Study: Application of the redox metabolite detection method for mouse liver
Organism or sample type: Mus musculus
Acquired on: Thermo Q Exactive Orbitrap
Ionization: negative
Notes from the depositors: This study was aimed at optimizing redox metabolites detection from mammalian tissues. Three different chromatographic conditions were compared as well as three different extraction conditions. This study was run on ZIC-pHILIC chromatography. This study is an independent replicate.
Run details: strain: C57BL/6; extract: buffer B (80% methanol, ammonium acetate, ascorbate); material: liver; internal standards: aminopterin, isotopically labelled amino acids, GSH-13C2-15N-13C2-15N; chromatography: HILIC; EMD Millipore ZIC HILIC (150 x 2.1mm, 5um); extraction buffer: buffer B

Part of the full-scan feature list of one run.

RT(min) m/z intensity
1.91 277.145 3.5e4
1.91 722.518 3.4e4
1.91 363.182 3.0e4
1.91 91.178 3.0e4
1.91 674.489 2.5e4
1.91 347.187 2.5e4
1.91 390.240 2.3e4
1.91 244.084 2.2e4
1.91 494.295 2.2e4
1.91 298.047 2.1e4
1.91 302.221 2.1e4
1.93 269.212 3.4e4
1.94 297.244 4.2e4
1.94 150.002 3.2e4
1.94 160.062 3.0e4
1.94 722.489 2.9e4
1.94 111.045 2.9e4
1.94 240.059 2.6e4
1.94 234.158 2.3e4
1.94 331.192 2.1e4
1.94 295.228 2.1e4
1.94 258.100 2.0e4
1.96 251.165 2.2e4
1.96 265.157 1.4e5
1.96 385.224 1.1e5
1.96 524.299 6.8e4
1.96 795.563 4.8e4
1.96 236.096 4.2e4
1.96 674.408 3.1e4
1.96 372.186 3.1e4
1.96 393.192 3.0e4
1.96 225.150 2.7e4
1.96 253.181 2.5e4
1.96 256.084 2.2e4
1.98 377.071 8.9e4
1.98 544.268 5.6e4
1.98 592.327 2.1e4
1.98 620.360 2.1e4
1.99 373.260 1.5e5
1.99 763.566 1.1e5
1.99 223.029 1.1e5
1.99 568.269 5.9e4
1.99 823.585 3.7e4
1.99 107.050 3.6e4
1.99 375.276 3.4e4
1.99 499.309 3.3e4
1.99 244.985 3.1e4
1.99 211.134 3.1e4
1.99 116.080 2.9e4
1.99 359.244 2.8e4
1.99 330.636 2.5e4
1.99 231.139 2.2e4
1.99 688.388 2.0e4
2.01 673.486 6.2e4
2.01 496.274 1.2e5
2.01 371.245 5.6e4
2.01 597.306 5.3e4
2.01 629.332 5.2e4
2.01 595.290 4.2e4
2.01 169.992 3.2e4
2.01 240.161 2.8e4
2.01 343.250 2.8e4
2.01 154.015 2.6e4
2.01 252.073 2.4e4
2.01 241.056 2.2e4
2.01 268.236 2.0e4
2.03 269.176 2.6e4
2.03 525.303 2.4e4
2.04 571.290 1.2e5
2.04 261.007 7.2e4
2.04 197.118 6.5e4
2.04 330.134 4.4e4
2.04 522.357 3.9e4
2.04 125.900 3.4e4
2.04 684.891 3.3e4
2.04 631.351 3.2e4
2.04 253.145 3.1e4
2.04 635.378 3.1e4
2.04 227.129 3.0e4
2.04 256.101 2.7e4
2.04 357.265 2.6e4
2.04 267.160 2.6e4
2.04 125.097 2.3e4
2.04 616.474 2.3e4
2.04 235.134 2.3e4
2.04 299.027 2.3e4
2.04 464.992 2.3e4
2.04 251.096 2.3e4
2.04 167.046 2.1e4
2.06 371.208 8.3e4
2.06 605.330 5.9e4
2.06 606.342 5.5e4
2.06 634.375 4.4e4
2.06 108.046 3.9e4
2.06 223.134 3.6e4
2.06 180.078 3.2e4
2.06 648.391 2.6e4
2.06 233.068 2.5e4
2.06 239.165 2.3e4
2.06 269.140 2.1e4
